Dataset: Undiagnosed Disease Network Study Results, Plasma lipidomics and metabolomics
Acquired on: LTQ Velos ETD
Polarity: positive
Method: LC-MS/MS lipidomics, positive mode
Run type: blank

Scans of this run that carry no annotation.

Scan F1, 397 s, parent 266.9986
- 122.903; 1952
- 129.065; 1573
- 168.979; 2876
- 176.012; 3040
- 177.016; 1561
- 207.069; 2063
- 209.029; 2186
- 211.066; 1543
- 231.124; 3564
- 249.065; 10000

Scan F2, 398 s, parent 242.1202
- 100.077; 1252
- 122.068; 917
- 163.126; 2024
- 169.115; 1726
- 181.012; 2957
- 182.089; 8481
- 196.247; 2114
- 200.199; 4629
- 224.201; 10000
- 225.171; 5825

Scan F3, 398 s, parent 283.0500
- 266.020; 127
- 267.016; 244
- 283.048; 10000

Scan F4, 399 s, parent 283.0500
- 89.110; 1377
- 123.052; 1730
- 133.085; 1932
- 177.148; 1817
- 209.191; 1507
- 223.175; 2374
- 247.185; 1841
- 265.234; 10000
- 266.285; 1437
- 267.000; 6224

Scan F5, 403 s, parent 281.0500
- 127.013; 1057
- 149.113; 1465
- 151.037; 2778
- 195.168; 1089
- 204.925; 2932
- 205.967; 4031
- 207.034; 10000
- 223.085; 2539
- 245.216; 2939
- 263.254; 9165

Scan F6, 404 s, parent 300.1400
- 88.007; 1737
- 106.110; 1064
- 168.036; 1209
- 178.910; 1340
- 239.265; 1337
- 255.074; 1269
- 282.224; 7962
- 283.152; 10000
- 284.055; 6869
- 286.976; 1435

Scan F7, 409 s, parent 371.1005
- 133.086; 439
- 149.045; 486
- 266.999; 5658
- 268.262; 677
- 268.978; 448
- 281.051; 952
- 285.010; 10000
- 299.062; 739
- 339.036; 510
- 355.070; 9119

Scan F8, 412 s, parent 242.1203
- 164.077; 1095
- 169.020; 963
- 182.072; 7095
- 183.108; 1033
- 195.772; 2866
- 199.168; 1032
- 208.159; 745
- 223.234; 702
- 224.152; 10000
- 225.038; 5093

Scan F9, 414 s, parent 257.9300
- 140.165; 1921
- 141.088; 1368
- 168.084; 1191
- 198.214; 1578
- 199.115; 1296
- 211.835; 1344
- 229.169; 2417
- 239.157; 4163
- 240.217; 3713
- 241.237; 10000

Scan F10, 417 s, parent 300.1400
- 109.045; 1485
- 111.934; 2543
- 139.080; 2296
- 182.144; 1384
- 239.973; 5446
- 266.196; 1854
- 280.216; 2721
- 282.148; 8549
- 283.118; 10000
- 284.084; 5891

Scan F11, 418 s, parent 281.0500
- 150.006; 1440
- 151.061; 1587
- 205.078; 2295
- 206.110; 3728
- 207.041; 5063
- 220.936; 1183
- 223.139; 1313
- 235.132; 785
- 245.234; 1844
- 263.141; 10000

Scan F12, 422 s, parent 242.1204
- 124.031; 2117
- 139.112; 2087
- 149.085; 2114
- 156.057; 2429
- 168.910; 2032
- 182.225; 10000
- 183.122; 2043
- 199.941; 2598
- 224.195; 8896
- 224.954; 7622

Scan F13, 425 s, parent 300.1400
- 97.116; 1084
- 120.004; 1866
- 168.025; 1510
- 240.241; 1687
- 242.123; 1177
- 245.192; 1324
- 254.199; 1897
- 259.148; 866
- 264.165; 1520
- 283.127; 10000

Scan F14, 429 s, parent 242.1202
- 128.044; 610
- 154.042; 991
- 171.019; 805
- 179.046; 1510
- 182.038; 3293
- 197.193; 869
- 199.187; 1289
- 200.232; 2737
- 214.170; 2197
- 224.131; 10000

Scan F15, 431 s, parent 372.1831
- 354.195; 340
- 355.142; 922
- 355.995; 10000

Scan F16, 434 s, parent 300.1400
- 179.166; 1289
- 203.012; 842
- 212.145; 1394
- 223.284; 953
- 240.064; 2085
- 242.146; 858
- 258.229; 1532
- 282.151; 10000
- 283.199; 6689
- 284.028; 1604

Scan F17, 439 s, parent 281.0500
- 149.142; 1110
- 150.032; 978
- 205.081; 1936
- 206.153; 2233
- 207.187; 6238
- 221.245; 907
- 245.177; 2045
- 263.305; 9072
- 265.012; 10000
- 267.035; 5153

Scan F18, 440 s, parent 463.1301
- 148.993; 823
- 166.974; 866
- 223.099; 1652
- 297.102; 662
- 300.221; 714
- 371.130; 5229
- 386.841; 739
- 427.443; 2246
- 445.110; 10000
- 446.171; 831

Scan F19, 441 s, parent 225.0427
- 207.030; 612
- 209.029; 10000
- 211.008; 2460
- 216.805; 203

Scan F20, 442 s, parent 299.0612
- 94.117; 698
- 129.860; 637
- 163.153; 768
- 169.027; 776
- 180.986; 717
- 245.752; 744
- 248.982; 913
- 254.202; 749
- 266.980; 1198
- 283.049; 10000

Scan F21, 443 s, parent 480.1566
- 343.251; 1610
- 393.273; 1846
- 398.824; 2257
- 420.172; 3472
- 443.767; 3835
- 445.360; 1602
- 461.340; 10000
- 462.432; 5464
- 463.246; 2712
- 471.853; 6343

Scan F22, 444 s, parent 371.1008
- 149.045; 538
- 266.999; 5986
- 268.978; 400
- 281.051; 1050
- 285.010; 10000
- 299.062; 671
- 339.038; 272
- 355.070; 8921

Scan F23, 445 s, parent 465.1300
- 149.925; 2427
- 157.105; 2286
- 299.012; 1940
- 347.174; 4226
- 373.092; 4128
- 424.139; 1934
- 429.293; 2866
- 445.142; 4192
- 447.106; 10000
- 448.171; 2610

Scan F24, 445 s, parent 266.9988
- 249.988; 58
- 250.969; 295
- 266.999; 10000

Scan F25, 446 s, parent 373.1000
- 266.999; 1113
- 267.998; 721
- 268.996; 4463
- 283.048; 699
- 285.010; 2133
- 286.010; 1296
- 287.007; 8965
- 301.059; 484
- 341.037; 383
- 357.068; 10000

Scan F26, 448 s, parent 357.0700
- 266.995; 2072
- 268.025; 2178
- 269.009; 10000
- 269.946; 523
- 271.036; 779
- 285.113; 861
- 286.063; 743
- 287.012; 3445
- 341.145; 1039

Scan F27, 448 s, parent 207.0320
- 190.998; 118
- 192.008; 76
- 192.980; 1127
- 207.032; 10000

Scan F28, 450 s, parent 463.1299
- 149.085; 2654
- 194.194; 977
- 222.966; 1121
- 224.761; 634
- 298.095; 715
- 321.189; 214
- 371.199; 2137
- 422.348; 1809
- 445.172; 10000
- 446.115; 617

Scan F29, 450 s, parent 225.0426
- 100.108; 296
- 152.042; 315
- 161.023; 298
- 176.977; 518
- 190.995; 451
- 191.996; 424
- 205.201; 318
- 207.031; 568
- 209.029; 10000
- 211.008; 1477

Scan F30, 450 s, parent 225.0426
- 207.004; 204
- 208.913; 10000
- 209.933; 282
- 210.944; 2632

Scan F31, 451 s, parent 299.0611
- 94.036; 1173
- 115.065; 1064
- 134.926; 1095
- 192.976; 1600
- 202.988; 1625
- 250.976; 2455
- 263.918; 1123
- 265.016; 2188
- 267.008; 1071
- 283.049; 10000

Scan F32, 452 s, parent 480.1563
- 288.349; 2450
- 306.246; 2242
- 329.993; 2419
- 343.213; 2542
- 365.766; 2260
- 395.211; 5015
- 405.493; 2305
- 419.127; 2200
- 462.452; 7935
- 463.210; 10000

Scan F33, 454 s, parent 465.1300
- 139.934; 1758
- 142.157; 947
- 164.907; 1387
- 179.981; 974
- 369.331; 1305
- 373.295; 815
- 380.027; 1853
- 401.399; 1444
- 429.376; 969
- 447.293; 10000

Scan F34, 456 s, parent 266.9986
- 113.057; 106
- 129.073; 226
- 145.104; 162
- 169.086; 110
- 179.867; 90
- 183.091; 172
- 248.985; 186
- 250.967; 220
- 267.000; 10000

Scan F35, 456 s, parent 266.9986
- 97.125; 2957
- 123.136; 2632
- 145.109; 1713
- 176.179; 3674
- 208.218; 2001
- 209.221; 2869
- 221.243; 2345
- 225.123; 2793
- 249.150; 10000
- 250.241; 2666

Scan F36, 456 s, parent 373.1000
- 207.026; 506
- 266.998; 1383
- 268.001; 806
- 268.996; 4787
- 283.050; 463
- 285.010; 1572
- 286.009; 1255
- 287.007; 7964
- 301.059; 631
- 357.067; 10000

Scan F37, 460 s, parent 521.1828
- 264.277; 2339
- 265.273; 864
- 357.244; 2258
- 385.138; 1777
- 461.132; 3416
- 477.414; 1265
- 485.346; 1552
- 502.458; 7344
- 503.418; 10000
- 504.314; 4060

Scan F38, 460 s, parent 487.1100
- 348.998; 2404
- 351.102; 2241
- 399.030; 2160
- 409.124; 10000
- 427.427; 1880
- 429.325; 1807
- 441.505; 2420
- 445.280; 1740
- 455.370; 1724
- 469.348; 2888

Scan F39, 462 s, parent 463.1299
- 107.088; 1375
- 109.100; 1408
- 126.841; 1383
- 142.948; 1988
- 164.923; 2023
- 318.827; 1377
- 343.131; 10000
- 406.188; 1468
- 422.377; 1447
- 445.411; 1784

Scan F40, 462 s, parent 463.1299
- 343.226; 1456
- 377.718; 914
- 402.789; 1428
- 403.416; 1788
- 405.298; 851
- 421.245; 764
- 427.187; 814
- 444.327; 2212
- 445.316; 10000
- 446.353; 872

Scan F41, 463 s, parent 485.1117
- 355.250; 1927
- 397.291; 1610
- 400.099; 2298
- 411.154; 1634
- 414.979; 2357
- 425.165; 5979
- 440.806; 2029
- 466.324; 3277
- 467.291; 10000
- 468.315; 3749

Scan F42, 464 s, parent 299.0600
- 135.109; 374
- 169.152; 560
- 199.087; 1311
- 239.280; 589
- 241.096; 556
- 253.136; 1211
- 271.184; 661
- 281.160; 3418
- 282.180; 1556
- 283.085; 10000

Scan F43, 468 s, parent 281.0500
- 149.113; 912
- 151.072; 1165
- 193.198; 801
- 206.127; 2367
- 207.132; 4431
- 221.154; 833
- 245.200; 1835
- 263.066; 10000
- 264.133; 1699
- 267.001; 1038

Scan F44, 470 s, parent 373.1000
- 149.045; 491
- 266.999; 1216
- 267.999; 988
- 268.996; 4507
- 283.048; 895
- 285.009; 2187
- 286.009; 1376
- 287.007; 9086
- 301.057; 630
- 357.067; 10000

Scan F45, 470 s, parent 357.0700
- 91.057; 110
- 266.999; 933
- 267.999; 1179
- 268.996; 2727
- 270.975; 198
- 285.010; 1724
- 286.010; 2205
- 287.007; 4846
- 341.038; 226
- 357.067; 10000

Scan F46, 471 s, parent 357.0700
- 266.988; 2135
- 267.984; 2456
- 268.919; 10000
- 270.872; 622
- 284.982; 1240
- 285.991; 1063
- 286.938; 3328
- 339.231; 729
- 341.043; 2500

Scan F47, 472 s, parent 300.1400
- 168.068; 1023
- 240.124; 2376
- 241.169; 1894
- 242.037; 1168
- 252.256; 1598
- 254.214; 1903
- 272.251; 2862
- 282.286; 4834
- 283.191; 10000
- 284.159; 4619

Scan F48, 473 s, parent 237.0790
- 103.984; 5640
- 108.994; 854
- 123.026; 786
- 159.029; 889
- 165.083; 768
- 177.213; 1375
- 179.090; 2295
- 195.100; 1537
- 206.961; 1132
- 219.208; 10000

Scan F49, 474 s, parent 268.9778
- 109.006; 1232
- 123.103; 3120
- 127.075; 1682
- 155.122; 1742
- 186.863; 2330
- 209.072; 2152
- 210.246; 2401
- 233.217; 5054
- 237.123; 1556
- 251.213; 10000

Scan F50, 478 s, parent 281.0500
- 123.074; 1467
- 149.062; 2000
- 151.080; 1538
- 205.141; 1735
- 206.108; 2573
- 207.165; 3130
- 235.244; 1065
- 245.235; 2076
- 263.219; 10000
- 264.281; 750

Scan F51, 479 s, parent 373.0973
- 153.818; 538
- 202.818; 582
- 266.997; 1059
- 267.998; 1220
- 268.996; 4945
- 283.043; 610
- 285.009; 2287
- 286.010; 1697
- 287.007; 8663
- 357.067; 10000

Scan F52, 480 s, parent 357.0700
- 266.963; 2502
- 267.916; 2285
- 268.954; 7798
- 271.032; 1201
- 284.916; 811
- 286.887; 2715
- 339.294; 889
- 340.348; 812
- 341.011; 10000
- 357.071; 3669

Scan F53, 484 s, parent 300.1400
- 106.080; 956
- 200.126; 1005
- 216.087; 883
- 236.068; 1698
- 240.228; 3471
- 241.071; 831
- 265.222; 979
- 282.266; 2899
- 283.301; 10000
- 284.118; 625

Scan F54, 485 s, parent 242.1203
- 127.963; 1622
- 139.816; 1138
- 161.000; 745
- 165.081; 830
- 178.816; 817
- 182.062; 2698
- 196.906; 1237
- 199.900; 2120
- 223.963; 10000
- 224.997; 1521

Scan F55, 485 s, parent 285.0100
- 123.042; 1839
- 164.922; 8657
- 197.078; 2256
- 204.904; 3646
- 222.969; 2541
- 229.105; 1871
- 257.116; 2342
- 266.999; 2258
- 268.996; 10000
- 285.012; 3172

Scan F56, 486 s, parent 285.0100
- 123.128; 448
- 197.096; 694
- 211.156; 436
- 225.228; 790
- 239.136; 1154
- 243.211; 1467
- 257.228; 443
- 267.271; 3374
- 269.009; 10000
- 271.028; 725

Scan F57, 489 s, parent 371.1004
- 128.954; 291
- 149.045; 464
- 158.964; 391
- 266.999; 5483
- 268.979; 469
- 281.051; 851
- 285.010; 10000
- 299.061; 585
- 339.038; 390
- 355.070; 8875

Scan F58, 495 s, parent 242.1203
- 125.970; 1261
- 127.066; 676
- 169.109; 646
- 182.052; 3818
- 182.919; 690
- 192.169; 895
- 198.074; 1231
- 200.028; 677
- 224.176; 10000
- 225.234; 4382

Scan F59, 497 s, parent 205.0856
- 104.070; 888
- 105.073; 670
- 120.080; 489
- 135.080; 511
- 135.116; 551
- 138.948; 481
- 160.857; 499
- 205.086; 10000

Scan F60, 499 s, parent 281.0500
- 150.994; 1111
- 206.152; 1862
- 207.114; 2546
- 221.188; 750
- 222.155; 664
- 235.067; 705
- 245.095; 2729
- 246.132; 928
- 263.117; 10000
- 264.233; 1459

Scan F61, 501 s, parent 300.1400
- 115.085; 1531
- 165.056; 1841
- 168.143; 1555
- 208.117; 1468
- 212.161; 1451
- 236.142; 1466
- 242.190; 1460
- 282.203; 6108
- 283.245; 10000
- 284.042; 1810

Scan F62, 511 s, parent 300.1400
- 119.144; 1200
- 199.109; 1107
- 227.190; 1554
- 240.089; 1898
- 241.057; 1158
- 254.042; 1333
- 265.156; 1512
- 272.228; 1028
- 282.074; 5907
- 283.160; 10000

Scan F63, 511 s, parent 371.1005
- 149.045; 595
- 266.999; 5742
- 268.978; 431
- 281.051; 1009
- 285.010; 10000
- 299.062; 656
- 339.038; 420
- 355.070; 8936

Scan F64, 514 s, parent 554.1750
- 355.093; 326
- 371.001; 10000
- 518.999; 1573
- 536.332; 806
- 537.101; 1027

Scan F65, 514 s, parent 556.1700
- 223.056; 287
- 371.154; 2629
- 372.133; 2200
- 373.096; 10000
- 493.130; 554
- 505.297; 277
- 521.088; 2754
- 536.907; 303
- 538.174; 553
- 539.128; 2468

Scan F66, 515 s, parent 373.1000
- 266.999; 1120
- 267.999; 707
- 268.996; 4172
- 283.047; 580
- 285.010; 2156
- 286.010; 1488
- 287.007; 7803
- 301.056; 529
- 341.033; 471
- 357.067; 10000

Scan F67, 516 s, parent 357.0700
- 266.999; 1035
- 267.999; 1115
- 268.996; 2639
- 270.974; 210
- 285.009; 1735
- 286.010; 2277
- 287.007; 5078
- 341.036; 249
- 357.067; 10000

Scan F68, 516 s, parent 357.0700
- 267.042; 1880
- 268.010; 1583
- 269.016; 10000
- 270.092; 324
- 270.973; 1083
- 285.097; 938
- 286.173; 532
- 287.027; 2974
- 340.078; 278
- 341.124; 911

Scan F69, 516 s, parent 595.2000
- 278.780; 1957
- 371.106; 3303
- 373.070; 3186
- 505.547; 3516
- 521.513; 1837
- 537.330; 4534
- 561.059; 4924
- 564.136; 3098
- 577.435; 2722
- 578.820; 10000

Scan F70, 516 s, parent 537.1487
- 401.169; 2686
- 474.171; 1771
- 477.493; 1892
- 479.067; 2612
- 483.421; 1525
- 503.967; 5215
- 519.289; 3088
- 520.179; 10000
- 528.252; 4387
- 528.909; 3787

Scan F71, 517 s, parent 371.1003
- 149.045; 519
- 266.999; 5571
- 268.978; 358
- 281.051; 1109
- 285.009; 10000
- 299.061; 579
- 339.038; 432
- 355.070; 8955

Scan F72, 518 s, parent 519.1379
- 147.066; 1934
- 149.045; 5415
- 221.085; 1060
- 281.051; 10000
- 299.061; 6157
- 326.966; 1813
- 341.017; 1324
- 344.976; 2417
- 359.029; 910
- 415.036; 2625

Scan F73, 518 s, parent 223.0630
- 207.003; 10000
- 207.923; 217
- 208.939; 2074

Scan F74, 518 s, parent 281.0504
- 153.126; 2551
- 168.905; 792
- 203.064; 1113
- 206.106; 2813
- 245.180; 4163
- 263.264; 3326
- 263.913; 1829
- 264.990; 10000
- 266.989; 2024
- 269.106; 940

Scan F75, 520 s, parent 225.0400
- 207.034; 987
- 209.005; 318
- 209.029; 10000
- 211.008; 2037

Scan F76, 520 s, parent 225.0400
- 194.864; 248
- 207.123; 587
- 208.973; 10000
- 210.964; 1349

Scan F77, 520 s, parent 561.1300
- 551.850; 10000

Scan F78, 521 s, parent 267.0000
- 250.967; 141
- 251.975; 70
- 266.999; 10000

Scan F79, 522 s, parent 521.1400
- 280.969; 2228
- 282.003; 968
- 282.929; 2815
- 298.934; 760
- 300.171; 320
- 300.931; 559
- 416.984; 428
- 504.004; 800
- 504.991; 10000

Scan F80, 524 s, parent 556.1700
- 357.148; 614
- 371.291; 3755
- 372.381; 4314
- 373.213; 10000
- 471.287; 622
- 520.513; 1155
- 521.181; 1378
- 536.107; 331
- 537.935; 2942
- 538.994; 1572

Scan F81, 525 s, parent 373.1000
- 267.001; 655
- 268.001; 742
- 268.996; 4448
- 283.048; 690
- 285.010; 1818
- 286.010; 1490
- 287.007; 8535
- 301.060; 548
- 341.041; 548
- 357.068; 10000

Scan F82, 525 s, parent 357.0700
- 267.000; 762
- 267.999; 617
- 268.996; 2529
- 270.976; 194
- 285.010; 1317
- 286.010; 1177
- 287.007; 5098
- 322.995; 127
- 341.034; 254
- 357.067; 10000

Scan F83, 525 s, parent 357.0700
- 267.004; 1653
- 268.080; 2050
- 269.012; 10000
- 269.957; 718
- 271.013; 864
- 284.926; 710
- 286.028; 899
- 287.018; 3237
- 341.045; 914

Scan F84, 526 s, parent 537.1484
- 172.111; 2391
- 282.046; 1287
- 433.318; 1052
- 443.295; 1196
- 449.701; 1321
- 468.529; 1510
- 478.196; 1887
- 504.067; 2654
- 518.526; 1853
- 520.027; 10000

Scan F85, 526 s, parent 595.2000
- 372.134; 2510
- 375.129; 4177
- 448.202; 2412
- 510.097; 5601
- 526.270; 2656
- 530.839; 3425
- 537.460; 3013
- 560.868; 7549
- 578.992; 10000
- 580.100; 4194

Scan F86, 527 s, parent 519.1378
- 147.065; 1815
- 149.045; 5913
- 221.085; 1209
- 223.064; 914
- 281.051; 10000
- 299.062; 6055
- 326.966; 2395
- 341.018; 1543
- 344.975; 2922
- 415.037; 2578

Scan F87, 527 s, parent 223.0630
- 178.965; 256
- 196.975; 387
- 207.032; 10000
- 209.012; 1963
- 214.986; 345
- 223.064; 8516

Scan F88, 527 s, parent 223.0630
- 206.984; 10000
- 208.957; 1774

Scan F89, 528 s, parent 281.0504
- 149.033; 2617
- 159.871; 7286
- 205.093; 2632
- 206.040; 5460
- 207.122; 2352
- 221.108; 3178
- 237.037; 3100
- 265.191; 1809
- 267.126; 10000
- 268.088; 6721

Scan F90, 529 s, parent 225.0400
- 172.164; 661
- 207.028; 1002
- 209.029; 10000
- 211.008; 1764

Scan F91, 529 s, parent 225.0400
- 206.946; 706
- 208.966; 10000
- 209.914; 665
- 211.087; 986
- 212.192; 341

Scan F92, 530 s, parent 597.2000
- 367.220; 3513
- 374.949; 10000
- 460.940; 3886
- 465.109; 4684
- 477.182; 3147
- 508.803; 5662
- 533.989; 4202
- 536.676; 3809
- 579.214; 6393
- 580.929; 9868

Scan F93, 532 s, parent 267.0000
- 129.073; 137
- 145.104; 144
- 250.967; 143
- 266.999; 10000

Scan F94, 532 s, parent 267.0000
- 123.019; 3540
- 128.976; 2443
- 169.083; 5845
- 176.160; 2598
- 177.130; 1772
- 207.169; 2878
- 211.189; 2070
- 221.283; 2246
- 231.165; 4634
- 249.155; 10000

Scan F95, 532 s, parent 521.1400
- 280.942; 2379
- 282.114; 673
- 282.999; 3059
- 299.036; 590
- 301.241; 700
- 430.991; 1995
- 502.431; 1743
- 503.343; 2306
- 504.346; 1483
- 505.029; 10000

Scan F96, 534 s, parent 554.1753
- 371.038; 10000
- 409.268; 402
- 410.991; 444
- 438.433; 548
- 464.300; 299
- 469.174; 700
- 493.824; 764
- 519.148; 688
- 536.422; 2803
- 537.357; 2095

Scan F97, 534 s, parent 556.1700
- 371.242; 2468
- 372.268; 3826
- 373.096; 6133
- 471.058; 3338
- 493.008; 1669
- 514.948; 1514
- 520.894; 5254
- 537.570; 2080
- 538.666; 5727
- 539.531; 10000

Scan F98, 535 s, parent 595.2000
- 477.136; 3579
- 509.912; 5137
- 510.794; 3918
- 535.198; 3557
- 537.264; 4351
- 539.292; 2469
- 566.034; 4233
- 577.299; 10000
- 578.186; 5024
- 586.708; 3279

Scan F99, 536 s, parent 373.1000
- 266.999; 1347
- 267.999; 1040
- 268.996; 4845
- 283.049; 994
- 283.263; 621
- 285.009; 2444
- 286.009; 1239
- 287.007; 7905
- 301.060; 525
- 357.068; 10000

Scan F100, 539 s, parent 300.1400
- 85.089; 944
- 113.927; 806
- 127.994; 787
- 192.181; 783
- 226.207; 1133
- 238.201; 1457
- 254.041; 1300
- 257.055; 787
- 282.213; 6098
- 283.198; 10000

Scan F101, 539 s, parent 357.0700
- 266.999; 981
- 267.999; 748
- 268.996; 2842
- 270.977; 135
- 285.010; 1439
- 286.009; 1249
- 287.007; 4968
- 341.044; 201
- 357.067; 10000

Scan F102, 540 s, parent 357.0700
- 266.967; 1948
- 268.007; 2104
- 268.922; 10000
- 269.781; 750
- 282.963; 984
- 284.949; 1376
- 286.097; 916
- 287.002; 3308
- 339.226; 2092
- 340.940; 5537

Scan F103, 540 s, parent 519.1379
- 149.045; 6298
- 280.264; 3478
- 281.050; 10000
- 299.060; 6264
- 341.012; 4582
- 344.974; 3521
- 355.071; 2515
- 357.148; 4668
- 359.031; 4442
- 415.035; 5051

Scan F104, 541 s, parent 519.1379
- 281.022; 5400
- 299.151; 1114
- 355.087; 392
- 415.130; 637
- 429.053; 3027
- 459.151; 555
- 461.156; 396
- 500.538; 1067
- 501.479; 1797
- 503.048; 10000

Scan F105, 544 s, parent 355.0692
- 266.947; 10000
- 268.957; 952
- 284.954; 3877
- 337.201; 803
- 338.912; 977

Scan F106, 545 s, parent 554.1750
- 313.147; 1976
- 370.949; 4188
- 468.791; 2076
- 494.090; 3472
- 495.082; 1264
- 496.271; 1197
- 508.846; 1302
- 535.484; 1334
- 536.478; 3118
- 537.301; 10000

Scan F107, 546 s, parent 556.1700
- 371.126; 3332
- 373.040; 1189
- 471.042; 2259
- 492.987; 2981
- 496.054; 1306
- 498.208; 1374
- 521.176; 1745
- 537.569; 2451
- 538.366; 6433
- 539.312; 10000

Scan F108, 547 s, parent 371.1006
- 149.045; 765
- 223.063; 204
- 266.999; 6060
- 268.978; 513
- 281.051; 1095
- 285.009; 10000
- 299.062; 801
- 339.038; 271
- 355.069; 9307

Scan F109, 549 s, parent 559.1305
- 337.039; 1292
- 474.091; 1894
- 488.993; 2120
- 499.363; 1209
- 501.254; 1425
- 540.386; 1321
- 541.406; 7865
- 542.418; 2066
- 549.980; 10000
- 551.027; 1148

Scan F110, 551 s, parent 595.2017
- 355.214; 1730
- 459.022; 2126
- 507.348; 1812
- 510.004; 6211
- 535.173; 8135
- 537.111; 3884
- 551.183; 1570
- 559.298; 1964
- 577.140; 10000
- 578.311; 2097

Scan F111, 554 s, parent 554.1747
- 313.311; 881
- 327.216; 752
- 371.185; 1451
- 469.068; 2299
- 469.767; 804
- 491.035; 759
- 494.185; 2175
- 519.415; 1014
- 536.299; 3606
- 537.319; 10000

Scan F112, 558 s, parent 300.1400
- 126.120; 2054
- 153.978; 1528
- 222.215; 3358
- 240.142; 5363
- 254.310; 2250
- 257.253; 2651
- 270.123; 1315
- 282.166; 9198
- 283.220; 10000
- 284.182; 1508

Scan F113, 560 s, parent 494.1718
- 325.144; 1945
- 358.089; 1902
- 408.993; 2698
- 434.099; 2269
- 435.281; 1968
- 445.122; 3687
- 448.025; 2194
- 475.361; 3367
- 476.185; 10000
- 477.254; 4421

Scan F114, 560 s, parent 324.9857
- 123.000; 999
- 209.086; 807
- 265.038; 1109
- 267.170; 1256
- 279.148; 934
- 282.135; 1030
- 283.123; 1308
- 289.261; 1867
- 307.052; 10000
- 307.932; 728

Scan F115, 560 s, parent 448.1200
- 149.045; 3049
- 150.044; 1209
- 151.041; 1323
- 327.984; 1008
- 342.017; 2426
- 343.015; 4216
- 344.015; 10000
- 360.029; 1686
- 361.026; 2874
- 362.026; 6929

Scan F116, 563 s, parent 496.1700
- 253.247; 1089
- 283.166; 2418
- 434.792; 1301
- 436.142; 1903
- 438.085; 1755
- 447.156; 1385
- 464.241; 1047
- 476.061; 1292
- 478.375; 4539
- 479.365; 10000

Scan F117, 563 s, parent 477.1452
- 357.146; 1982
- 391.951; 1627
- 417.237; 1384
- 419.205; 1830
- 435.163; 1552
- 441.089; 2102
- 458.402; 3196
- 459.260; 10000
- 460.275; 3667
- 460.951; 1630

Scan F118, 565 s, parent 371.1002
- 149.045; 551
- 266.999; 5952
- 268.978; 486
- 281.051; 1116
- 285.009; 10000
- 299.061; 619
- 339.038; 369
- 355.069; 8359
